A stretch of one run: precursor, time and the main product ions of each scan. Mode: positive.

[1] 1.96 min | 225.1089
         m/z       I(rel)
     93.0170            9
     99.0398            8
    105.0275           15
    147.0305            6
    159.9655            7
    161.1070            6
    166.9307            7
    167.0639            5
    167.1435            6
    184.9392            6
    184.9645            5
    206.0450            5
    207.0972            6
    207.1367            6
    209.0756            4
    210.0821            6
    213.0743            6
    215.9177            5
    225.1089          100

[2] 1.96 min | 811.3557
         m/z       I(rel)
    190.1163            7
    195.0888            6
    212.9792           11
    218.0975            7
    284.8737            8
    287.0601           13
    383.1776            7
    384.1035           10
    413.1854            7
    426.0066           13
    436.6599            7
    462.2055            8
    536.2484           12
    546.4808           10
    555.4067            8
    559.1009            8
    601.2415            8
    611.0111            8
    665.2858            9
    681.2667           10
    730.1844            7
    811.3560          100

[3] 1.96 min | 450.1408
         m/z       I(rel)
     84.0420            5
    123.0359            5
    126.0500            4
    130.0340            4
    139.0392            4
    151.0350            8
    163.0381            5
    165.0533            4
    166.0446            3
    233.0422            3
    233.0790           10
    234.0883            6
    253.1083            3
    281.1349            4
    291.0932            5
    296.1270            3
    303.0853          100
    304.0896           10
    354.0825            3
    395.1749            4
    405.1312            4
    440.6962            3

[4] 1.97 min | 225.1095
         m/z       I(rel)
     90.0498            4
    105.0310            4
    113.0919            4
    141.9541            3
    151.1149            3
    159.9413            3
    159.9630            3
    166.9325            3
    167.0628            5
    167.1039            6
    173.1268            5
    178.0072            4
    180.9088            3
    194.2116            4
    195.9713            3
    197.1123            3
    199.8700            4
    201.9576            3
    202.9754            4
    205.0839            4
    207.0999            6
    225.1094          100

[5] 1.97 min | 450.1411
         m/z       I(rel)
    141.0718            5
    147.0734            7
    151.0404           15
    179.0285            6
    183.1139           11
    205.0811            9
    211.0706            5
    225.1093           11
    232.0652            5
    239.0298            6
    240.1169            5
    249.0686            8
    262.1062            6
    264.1609            5
    283.0818            6
    299.0267            5
    303.0840          100
    304.0912           16
    305.0958            8
    307.0146            6
    370.9834            6
    447.2161            5

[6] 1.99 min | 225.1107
         m/z       I(rel)
    105.0300            4
    107.0806            5
    115.1095            4
    121.0298            7
    121.1010            6
    125.0940            5
    128.0701            7
    149.0997            6
    154.0376            7
    161.0220            6
    170.0533            5
    179.0703            5
    179.1540            5
    189.0392            4
    189.0861            5
    202.9772            6
    203.9760            5
    206.0471            7
    207.0838            5
    210.1572            6
    212.0491            6
    225.1093          100

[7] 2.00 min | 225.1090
         m/z       I(rel)
     87.0914            5
    106.0325            4
    111.9776            5
    118.0428            5
    121.1013            5
    129.0882            4
    139.1092            4
    145.0213            5
    145.0654            5
    149.0949            6
    151.1100            4
    155.0979            3
    159.9754            6
    166.0879            4
    167.1076            4
    184.9639            3
    195.1018            3
    207.0931            6
    207.1314            3
    209.1526            4
    217.0792            4
    225.1089          100

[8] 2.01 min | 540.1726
         m/z       I(rel)
    150.0640            5
    185.0425            5
    198.1291            6
    223.0941            8
    225.1112           16
    226.1057            6
    239.0367            5
    249.0014            4
    253.1035            5
    303.0865           22
    304.0927            8
    307.1068            5
    337.1054          100
    338.1034           26
    339.1098            8
    343.1163            6
    364.0371            4
    365.0878            4
    379.1411            4
    391.0839            5
    417.0507            6
    537.1645            6

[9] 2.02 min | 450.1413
         m/z       I(rel)
    135.0397            2
    138.0525            3
    139.0349            4
    148.0541            5
    151.0359           24
    153.0514            2
    181.0468            4
    205.0842            4
    217.0953            3
    233.0800            4
    239.0938            6
    257.1053            3
    303.0853          100
    304.0919           17
    305.1008            2
    309.0448            4
    314.2081            2
    369.1022            4
    373.0917            2
    385.1854            3
    390.6692            3
    402.0682            3

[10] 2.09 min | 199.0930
         m/z       I(rel)
     95.0461            5
     99.0367            2
    109.0601            1
    111.0403            2
    122.0706            1
    123.0796            1
    137.0544            2
    137.0971            2
    137.1260            2
    138.0377            1
    138.0782            2
    141.0502            2
    153.0922            3
    163.0719            2
    165.0902            2
    166.0536            1
    168.9778            2
    180.1067            3
    181.0574            3
    181.0842           20
    183.1026            7
    199.0933          100

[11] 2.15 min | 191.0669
         m/z       I(rel)
     97.0551            5
    118.0854            6
    133.0445            6
    135.0782           12
    140.0207           10
    144.0991          100
    145.1064           13
    154.9697            5
    155.0962            7
    159.0704            9
    167.9625            6
    171.0716            4
    172.1063           10
    175.0711            5
    189.1253            5
    191.0680           25

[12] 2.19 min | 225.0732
         m/z       I(rel)
     90.9426           13
     95.0813            7
    107.0825            8
    108.0787            7
    111.0728            8
    121.0288            8
    121.0984            7
    123.0755            7
    125.0579            7
    128.0465            8
    136.9969            8
    156.0069            6
    165.1405            8
    167.0691           10
    182.0754           13
    189.0526            9
    191.0734            8
    192.0357            6
    209.1475            7
    221.0674            7
    223.0913            7
    225.0722          100

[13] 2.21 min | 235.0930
         m/z       I(rel)
     90.9408            8
    127.1100            6
    145.0126            6
    153.0904            6
    154.1246            7
    179.0006            6
    179.1030            5
    188.1096            9
    196.0300            6
    198.1218            8
    199.0271            7
    199.7877            7
    204.0680            6
    206.0911            6
    210.0508           10
    211.9395            7
    218.0892            8
    219.1017            6
    229.9424            7
    231.0846            8
    233.0674            6
    235.0967          100

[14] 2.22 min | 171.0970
         m/z       I(rel)
     83.0809            6
     93.0639            8
     95.0447            5
    107.0793            4
    109.0579            2
    111.0799            8
    112.0428            3
    125.0951            3
    141.0531            5
    142.0571            2
    143.0319            3
    147.0505            3
    148.0602            3
    151.0677           10
    152.9639            2
    153.0959            4
    159.0471            3
    163.0341            3
    164.1069            3
    169.0289            4
    169.0833            4
    171.0983          100

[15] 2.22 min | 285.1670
         m/z       I(rel)
    133.0835           15
    134.0871            9
    141.0931           13
    142.9929            8
    143.1167            9
    181.0748           10
    185.0822           14
    187.0616            9
    191.1075            8
    199.1070           12
    205.0658            9
    222.0490           11
    222.1106           14
    227.1234            9
    228.0221            8
    236.0581            9
    241.1271            8
    249.1079           14
    251.0845            8
    267.1292            8
    283.1560           20
    285.1681          100

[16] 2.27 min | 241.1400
         m/z       I(rel)
    105.0295            6
    107.0807            4
    123.0378            5
    123.0847            5
    125.0916            5
    126.0545            4
    137.0919           13
    153.0929            4
    162.0979            4
    163.0785            5
    179.1086            4
    180.0701            5
    181.1205            5
    182.0445            4
    195.1044            5
    198.8993            6
    198.9601            4
    217.0379            4
    225.1290            4
    232.0663            4
    237.0465            4
    241.1427          100

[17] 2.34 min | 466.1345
         m/z       I(rel)
     87.0375            4
    106.0226            6
    161.0564            4
    169.0269            6
    181.0466           23
    182.0498            6
    199.0624            6
    230.1117            5
    239.1241            5
    250.0710           19
    251.1254          100
    252.1351            4
    253.1187            5
    268.0815           13
    269.0799            4
    298.0752            4
    303.0900            4
    319.1311            4
    327.1512            6
    430.1060            5
    448.1240            8
    466.1368           35

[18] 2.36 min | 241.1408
         m/z       I(rel)
     99.0392            7
    101.0566            3
    105.0301            4
    111.0733            6
    123.0791            3
    126.0526           18
    132.1007            3
    136.9795            3
    137.0367            3
    149.0939            4
    163.0695            3
    197.0796            3
    197.1256            3
    205.1224            4
    207.1383            3
    213.0344            3
    217.0799            3
    221.1136            3
    223.0966            3
    225.0914            3
    230.0281            4
    241.1395          100

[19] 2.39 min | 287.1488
         m/z       I(rel)
     85.0208            5
    107.0435            5
    123.0775            4
    125.0562            6
    135.0770           11
    146.0754            4
    154.1209            5
    163.0740           52
    164.0766            8
    167.0671          100
    168.0735           16
    181.0849            4
    183.0962            8
    193.0915            4
    195.1023           60
    196.0972            4
    211.0956           13
    212.1038            4
    213.1108           69
    214.1140           20
    223.1321            4
    287.1496            7

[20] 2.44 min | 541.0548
         m/z       I(rel)
    156.0093           18
    181.0459           12
    199.0579            5
    205.0525            4
    265.1415            5
    267.1512            5
    269.0540            4
    271.0320           95
    272.0365           18
    273.0168            5
    279.1263            5
    281.1383           18
    282.1391            8
    283.1514          100
    284.1571            7
    313.0955            5
    337.0956            5
    343.0795            4
    343.1101            4
    479.2479           60
    480.2511           13
    539.2786           12

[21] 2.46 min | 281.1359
         m/z       I(rel)
     86.0973            2
     99.0383            4
    127.0720            2
    139.0015            1
    139.0439            2
    144.9569            1
    165.0843            2
    172.1362            1
    205.1177            2
    217.0744            1
    221.1720            2
    234.1354            2
    247.1312            2
    248.1298            2
    251.1210            2
    251.1543            2
    265.1425           11
    265.1891            1
    266.1417            2
    270.0734            1
    279.1770            2
    281.1367          100

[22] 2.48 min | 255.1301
         m/z       I(rel)
     99.0353            6
    116.9727            7
    123.0439            6
    124.0410            8
    125.0897            8
    135.0765            8
    141.0891           12
    169.0758            6
    178.1304            6
    179.1034            6
    181.1146            6
    195.0984          100
    195.1349            6
    196.1031           13
    209.0279            8
    211.0434            6
    219.0333            6
    219.0948            6
    232.1605           10
    238.1735            6
    244.0571            8
    253.1354            8

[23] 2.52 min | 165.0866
         m/z       I(rel)
     81.0651            6
     83.0782            5
     86.9633            4
     96.0856            3
     98.9691            4
    105.0264            4
    117.9411            4
    119.0836            4
    123.0737            5
    128.0391            5
    130.0457            7
    139.0474            6
    141.0038            4
    145.0162            4
    147.0760            8
    148.0376            4
    149.0923            8
    153.0536            4
    158.0169            9
    159.0783            5
    161.0127            3
    165.0858          100

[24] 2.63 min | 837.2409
         m/z       I(rel)
    156.0089           18
    157.0096            2
    158.0071            2
    249.1101           10
    250.1181            1
    251.1254            1
    267.1219            6
    268.1271            1
    285.0203          100
    286.0238           14
    287.0173           31
    288.0197            6
    575.2104            1

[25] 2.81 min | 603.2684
         m/z       I(rel)
    227.0576            4
    245.0695            8
    263.0810           12
    264.0831            1
    291.1209            1
    307.1484            1
    365.1405            1
    415.1646          100
    416.1693           20
    417.1663            3
    419.1547            1
    433.1744            4
    434.1758            1

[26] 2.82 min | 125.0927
         m/z       I(rel)
     81.0626           11
     84.9558            5
     97.0975           16
    107.0745            4
    125.0920          100

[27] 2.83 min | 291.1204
         m/z       I(rel)
     81.0645            2
     83.0819            2
    111.0833            2
    120.0881            2
    123.0423            2
    129.0558            2
    134.0142            2
    151.0940            2
    161.1265            2
    176.0482            2
    179.0686            2
    183.0968            2
    187.1410            2
    205.1529            2
    221.0282            2
    238.1201            2
    249.1446            2
    254.1855            2
    273.0674            2
    277.0995            3
    289.1403            2
    291.1202          100

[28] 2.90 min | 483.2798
         m/z       I(rel)
     89.0552           87
    107.0692           17
    125.0913           16
    133.0807          100
    144.0723           49
    146.0876           14
    155.1003           20
    166.0883           86
    175.0919           16
    177.1116           55
    188.1018           99
    210.1122           65
    221.1382           49
    223.1302           14
    225.1436           31
    238.1457           16
    265.1663           19
    283.1494           31
    303.1343           14
    321.1368           16
    480.2688           22
    481.2749           64

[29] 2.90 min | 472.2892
         m/z       I(rel)
     80.0523           29
     89.0546          100
    102.0640           47
    124.0754           17
    133.0822           93
    146.0878           22
    155.0969           18
    164.1046           42
    177.1101          100
    199.1224           23
    221.1394           39
    233.0791           24
    243.1541           18
    260.1508           19
    261.1089           20
    263.1250           24
    265.1424           20
    279.1358           25
    297.1508           20
    469.2822           57
    469.7518           18
    470.2746           23

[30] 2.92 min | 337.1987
         m/z       I(rel)
    120.0791            4
    132.0798            2
    134.0876            2
    151.1106            3
    166.0847            3
    183.8694            2
    184.1246            2
    192.0998            3
    207.0954            2
    208.0969            3
    209.0997            2
    213.0982            2
    222.0727            2
    238.0426            2
    250.1392            2
    313.0531            2
    319.1875            4
    320.1890            2
    321.1693            2
    335.1402            7
    335.1813           15
    337.1991          100

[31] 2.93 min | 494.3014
         m/z       I(rel)
     87.0398           18
     89.0550          100
    102.0643           17
    133.0832           62
    149.0614           18
    151.0331           24
    177.1106           56
    199.1242           31
    221.1345           30
    233.0773           49
    257.1112           16
    267.0536           21
    281.1351           52
    282.1374           33
    283.1518           94
    285.0666           20
    301.0976           83
    303.0281           46
    319.1065           22
    320.1140           16
    459.1358           23
    491.2690           25

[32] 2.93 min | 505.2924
         m/z       I(rel)
     89.0551           50
    133.0826           14
    149.0606           17
    163.0732           16
    177.1070           22
    211.1693           15
    233.0759           59
    267.0538           24
    285.0658           32
    293.1381           24
    293.1727           15
    294.1483           15
    294.1674           15
    295.0487          100
    295.1517           51
    295.1875           19
    296.0529           28
    299.0515           25
    313.0596           75
    314.0629           35
    317.0705           62
    459.1416           24

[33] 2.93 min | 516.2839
         m/z       I(rel)
     89.0544           16
    123.0783            4
    133.0838           36
    135.1057            5
    155.0955            4
    177.1113            9
    188.0995            5
    209.1525            7
    211.1649            9
    233.0795           23
    305.1332           13
    307.1200            4
    307.1500           27
    309.1344            8
    309.1694           19
    311.1426            5
    411.2108            4
    500.2948            5
    505.7910            5
    513.2748           10
    513.8049            5
    516.2813          100

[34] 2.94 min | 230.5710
         m/z       I(rel)
    105.0296          100
    106.0309            7
    145.0183            6
    149.0576           22
    150.0607           17
    155.1010            2
    160.9887           15
    163.0249           16
    179.0013           19
    180.0040            3
    181.0365           17
    183.9980            2
    193.1220            2
    197.0109           44
    198.0128            4
    207.0531           20
    209.0525            2
    212.0941            2
    215.0225           30
    216.0216            3
    217.0227            3
    225.0655           18

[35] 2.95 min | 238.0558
         m/z       I(rel)
     99.0391            7
    105.0294          100
    106.0336           12
    123.0769            7
    137.0972            6
    149.0554           61
    150.0567           10
    153.0376            6
    159.0839            4
    163.0748           22
    177.0827            4
    179.1075            6
    194.9695            6
    195.0016            6
    196.9576            5
    207.0829            5
    210.0688            4
    212.9846           21
    219.0985            4
    220.9889            4
    221.1131            9
    229.0919           11

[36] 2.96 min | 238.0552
         m/z       I(rel)
     95.0814           22
    105.0279          100
    106.8986           16
    133.0965           27
    137.0931           22
    139.1035           20
    143.0333           15
    149.0576          100
    150.0576           35
    153.1243           16
    163.0728           18
    173.1357           19
    184.0363           16
    191.1022           19
    193.1443           15
    198.0388           17
    200.9800           19
    219.1395           21
    219.1697           15
    220.9914           18
    221.1160           42
    229.0956           16

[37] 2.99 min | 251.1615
         m/z       I(rel)
     97.0224            5
     97.0601            4
    105.0679            4
    115.0646            4
    126.0560            5
    127.0726            4
    147.0789            4
    148.8637            4
    149.0783            4
    149.1277            4
    160.9003            5
    163.1221            4
    173.0753            4
    176.0815            4
    185.0452            4
    186.0693            4
    211.1037            4
    230.0889            6
    233.1614            7
    238.1193            6
    247.0848            7
    251.1622          100

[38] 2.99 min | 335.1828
         m/z       I(rel)
    107.0836            1
    125.0592            1
    145.0397            1
    150.0595            2
    163.0504            1
    163.1095            1
    167.1093            1
    169.0805            1
    181.0450            1
    185.1399            1
    190.0780            1
    194.0842            2
    202.0880            1
    211.0572            1
    212.0690            1
    219.1263            1
    221.0852            1
    245.0965            1
    251.1027            1
    301.1641            1
    333.1625            7
    335.1833          100

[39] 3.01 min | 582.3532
         m/z       I(rel)
     89.0556           72
    102.0619           28
    133.0828          100
    155.0980           46
    177.1136           61
    199.1234           41
    217.1242           20
    221.1391           34
    243.1526           21
    265.1358           25
    265.1677           32
    267.1578           65
    268.0819           95
    281.1740           18
    323.1539           20
    337.1020           54
    337.1622           35
    338.1082           18
    365.1381           38
    579.3408           41
    580.3499           35
    580.8471           24

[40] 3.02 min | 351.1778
         m/z       I(rel)
    119.0898            2
    121.0405            3
    125.0929            5
    133.0977            5
    145.0488            3
    156.0749            5
    185.1427            3
    235.0936           32
    236.0900            3
    237.1120            3
    270.1037            3
    275.1205            3
    277.1035            9
    278.0926            3
    281.0483            3
    288.0813            3
    291.1202            4
    293.1330            9
    334.2113            3
    349.1561           12
    349.1989           27
    351.1792          100

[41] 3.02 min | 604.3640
         m/z       I(rel)
     89.0546           76
    133.0818          100
    134.0847           17
    155.0995           48
    177.1107           74
    221.1381           41
    243.1479           39
    265.1385           18
    265.1633           26
    277.1050           65
    289.1411           25
    295.1526           20
    309.1896           18
    321.1354           25
    335.1822           25
    337.1019           27
    351.1729           29
    365.1569           27
    393.2310           24
    593.3370           18
    601.3115           18
    602.2883           21

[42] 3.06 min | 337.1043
         m/z       I(rel)
    111.0773            1
    135.0524            1
    137.0571            2
    141.0912            1
    177.1326            1
    184.0745            1
    191.0674            1
    195.1079            1
    198.0700            1
    201.0481            1
    234.1354            1
    235.1065            1
    249.1446            1
    267.0737            1
    273.0651            2
    296.2092            1
    299.1225            1
    311.0892            1
    319.0894            1
    319.1856            1
    335.1841           27
    337.1060          100

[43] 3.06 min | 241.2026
         m/z       I(rel)
     76.9959            8
     81.0639           12
    105.0316           10
    109.0622           12
    123.1125           18
    137.0953           11
    154.1192           49
    155.1030           17
    157.0771            9
    163.0756           11
    165.1216           11
    180.1039           18
    181.0356           10
    183.1376           10
    198.1558            9
    200.1633          100
    201.0972            9
    203.1342           10
    209.0723           26
    219.1169            9
    226.1503           14
    241.2041           63

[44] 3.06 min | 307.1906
         m/z       I(rel)
    107.0486            8
    109.0987           11
    135.0749            8
    147.0778           16
    159.0780            8
    160.0728            7
    169.1228            9
    179.1095            7
    187.1049           12
    189.1261           10
    223.0737           10
    230.0837            7
    235.0804           12
    238.1039            7
    258.0155            8
    275.1307            7
    279.1492            8
    291.1997            8
    305.1346           47
    305.1704           14
    305.1975            9
    307.1894          100

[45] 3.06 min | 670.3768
         m/z       I(rel)
     81.0275           12
     89.0529           40
    133.0802           18
    167.1061           13
    177.1124           60
    181.0472           26
    209.0900           11
    221.1194           12
    336.1966           12
    353.1955           16
    355.2104           15
    365.1328           16
    367.1964           13
    368.2394           13
    405.2691           17
    483.1812           12
    658.5281           13
    659.3873           13
    659.8967           12
    667.8922           12
    668.4103           27
    670.3766          100

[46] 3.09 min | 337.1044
         m/z       I(rel)
    109.0602            1
    111.0730            1
    121.0093            1
    121.0626            1
    123.0378            1
    151.0385            1
    151.0683            1
    177.1248            1
    181.0901            1
    209.0747            1
    233.1073            1
    246.1065            1
    247.1130            1
    277.1319            1
    293.2135            1
    295.0441            1
    301.1076            1
    303.2021            1
    319.1574            1
    335.1307            2
    335.1840           16
    337.1048          100

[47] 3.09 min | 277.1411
         m/z       I(rel)
    107.0864            4
    136.1205            5
    143.1061            4
    147.0771            4
    149.0123            4
    151.0372            4
    151.1038            4
    157.0544            4
    160.9893            5
    184.1287            3
    188.0031            5
    189.0505            3
    191.1007            9
    199.1048            4
    221.0942            6
    230.9918            4
    245.0908            4
    246.1120            4
    258.1068            5
    267.1049            4
    275.1299            5
    277.1406          100

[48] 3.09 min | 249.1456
         m/z       I(rel)
     96.0755            4
    107.0443            5
    129.0656            4
    137.0252            4
    145.0970            3
    146.0227            4
    147.0726            3
    149.0177            3
    154.1552            4
    160.1219            3
    170.0752            4
    171.1172            5
    175.0139            3
    185.1324            4
    203.0621            3
    207.1042            3
    227.0937            5
    228.1006            6
    229.0867            4
    239.1186            4
    243.0984            3
    249.1449          100

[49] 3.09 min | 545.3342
         m/z       I(rel)
     89.0539           15
    133.0830           26
    177.1098           21
    233.0772           25
    251.1684            8
    263.1237            7
    265.1770            8
    267.1587           10
    283.1962            9
    301.1042            7
    305.1373           10
    307.0941           10
    323.1888            7
    331.1557            7
    335.1765           18
    337.1053          100
    338.1087           34
    360.1581            8
    373.1072           10
    415.1783            8
    439.2623            7
    543.2468            9

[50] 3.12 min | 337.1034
         m/z       I(rel)
    133.0616            1
    135.0796            1
    179.0290            1
    191.1090            1
    193.1193            1
    195.1092            1
    243.1213            2
    250.1141            1
    251.0902            1
    251.1229            1
    279.1642            1
    286.0636            1
    290.1108            1
    295.0461            1
    299.0618            1
    305.6848            1
    319.1975            1
    335.1205            1
    335.1475            3
    335.1846           21
    335.2991            1
    337.1053          100

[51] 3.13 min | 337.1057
         m/z       I(rel)
    131.0853            1
    143.1092            1
    145.1161            1
    153.0919            1
    157.0900            1
    163.1043            1
    164.0387            1
    166.0782            1
    173.0678            2
    192.1112            1
    223.0956            1
    225.1082            1
    233.0866            1
    234.1929            1
    240.0959            1
    281.1233            1
    300.1929            1
    303.1606            1
    321.2040            1
    335.1170            1
    335.1815           15
    337.1049          100

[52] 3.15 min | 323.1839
         m/z       I(rel)
    119.0825            3
    123.0401            7
    124.0427            4
    162.0659            3
    165.0881            3
    205.0973            3
    219.1391            6
    234.1010            3
    237.1015            3
    249.1443           24
    250.1302            4
    250.1578            3
    271.1823            3
    276.2091            3
    299.0557            4
    301.0941            3
    301.1451            4
    305.1758            4
    307.1852            4
    321.1352            4
    321.1683           14
    323.1856          100

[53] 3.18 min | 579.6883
         m/z       I(rel)
     89.0552           43
    102.0613           74
    133.0825           77
    155.0977           26
    177.1101           39
    183.0966           27
    188.1044           22
    199.1243           43
    249.1455           24
    267.1573           36
    297.2041           26
    309.1722           32
    321.1791           25
    337.1044           60
    339.1370           29
    350.2025           23
    353.1608           27
    366.1356           41
    367.1730           30
    419.2593           23
    562.2968           30
    577.3286          100

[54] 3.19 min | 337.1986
         m/z       I(rel)
    111.0766            1
    123.0649            1
    123.0802            1
    153.0923            1
    165.0888            1
    177.0078            1
    193.0451            1
    203.1056            1
    208.1020            1
    222.2605            1
    231.0924            1
    235.1207            1
    247.0907            1
    247.1259            1
    262.0608            1
    267.0963            1
    277.1422            1
    319.1568            1
    321.1720            1
    335.1467            3
    335.1849           10
    337.1982          100

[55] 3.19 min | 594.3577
         m/z       I(rel)
    124.0776           60
    133.0831           45
    143.1009           39
    168.1042           47
    177.1112          100
    181.0486           55
    191.0684           72
    199.1299           32
    221.1154           40
    221.1351           42
    279.1543           34
    282.1422           32
    331.1637           36
    335.1537           32
    337.1005           31
    365.1372           40
    417.1577           38
    475.2500           30
    479.2707           33
    537.3120           59
    591.3130           70
    592.3074           52

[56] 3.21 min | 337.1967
         m/z       I(rel)
    120.0745            2
    147.0771            2
    151.0354            2
    155.1039            2
    183.0975            3
    190.8733            2
    195.0990            5
    206.0837            3
    209.0832            3
    220.0030            2
    235.1318            2
    250.1391            3
    253.1679            3
    265.1095            4
    275.1508            2
    293.2182            2
    301.1405            2
    319.1596            2
    321.2219            3
    335.1356            4
    335.1830           47
    337.1991          100

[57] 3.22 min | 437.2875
         m/z       I(rel)
    146.0973            2
    167.1040            3
    195.1483            2
    209.1201            2
    238.9961            3
    261.1508            2
    263.1205            2
    267.1536            3
    297.2066            3
    304.1461            2
    307.1676            2
    307.6839            2
    320.1518            3
    364.9935            2
    377.1893            3
    417.2281            3
    417.2722            3
    419.2410            2
    434.2603            3
    435.2332           69
    435.2702           34
    437.2870          100

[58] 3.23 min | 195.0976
         m/z       I(rel)
    107.0762            4
    115.0300            6
    133.0992           12
    135.0414            4
    137.0494            4
    145.1002            4
    150.0823            4
    151.0692            7
    151.1084            4
    152.0709            4
    161.9323            4
    165.0783            8
    185.0754            5
    195.0974          100

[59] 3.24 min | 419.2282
         m/z       I(rel)
     85.0229           28
     99.0385            8
    103.0338           21
    109.0264            9
    114.0528            4
    127.0357          100
    145.0452           35
    163.0781            6
    167.0648            4
    187.0603           25
    191.0671            8
    227.1295            7
    229.0762            9
    233.0887            6
    245.1158            4
    247.0937            8
    249.1479            5
    271.0866           11
    333.1434            5
    376.1308            4
    417.1602            5
    417.2231           13

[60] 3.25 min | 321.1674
         m/z       I(rel)
     83.0429            3
    125.0546            3
    135.0792            3
    159.0765            3
    203.0748           13
    203.1099            3
    204.0714            5
    205.0756            4
    234.1276            4
    242.1394            3
    245.0777            3
    249.1419            4
    259.0876            3
    259.1270            3
    261.1139           11
    277.1748            5
    287.1873            3
    305.1188            3
    305.1816            9
    319.1528           14
    319.1908           11
    321.1659          100

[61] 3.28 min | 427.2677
         m/z       I(rel)
     97.0585           10
     99.0419           14
    127.0710            9
    139.0759            7
    154.0483            7
    155.0998            7
    167.0985            9
    172.1267            7
    223.0914            9
    225.1104           25
    227.1263            7
    245.1038            9
    309.1675            8
    320.6902            7
    322.1508            7
    373.2218           16
    395.2506           13
    407.2364            9
    411.1648            8
    425.2212           34
    425.2503           30
    427.2684          100

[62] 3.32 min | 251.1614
         m/z       I(rel)
     77.0334            2
     97.0999            2
    105.0665            2
    133.0974            1
    147.0769            2
    163.0752            2
    163.1313            1
    170.0774            1
    171.0829            2
    183.0655            2
    187.0759            2
    210.0802            2
    231.1133            2
    232.1216            2
    233.1479            2
    234.1580            2
    235.1650            1
    238.0723            2
    243.1121            2
    244.1217            4
    249.1487            3
    251.1621          100

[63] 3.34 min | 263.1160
         m/z       I(rel)
     95.0369            3
     95.0831            3
    139.0345            8
    140.1108            3
    149.0947            4
    177.0879            5
    183.1362            4
    189.9838            4
    196.0052            3
    201.0961            3
    203.1024            5
    209.0032            3
    209.0541            3
    214.1297            4
    219.1838            3
    220.1097            4
    239.0362            3
    250.0724            4
    257.1068            3
    261.0585            4
    261.1092          100
    263.1181           44

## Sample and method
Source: Homo sapiens
Instrument: maXis
Study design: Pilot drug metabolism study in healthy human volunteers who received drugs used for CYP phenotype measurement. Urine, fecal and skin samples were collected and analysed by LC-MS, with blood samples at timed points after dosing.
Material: skin
Clinical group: healthy
Dataset: DrugMetabolism
Keywords: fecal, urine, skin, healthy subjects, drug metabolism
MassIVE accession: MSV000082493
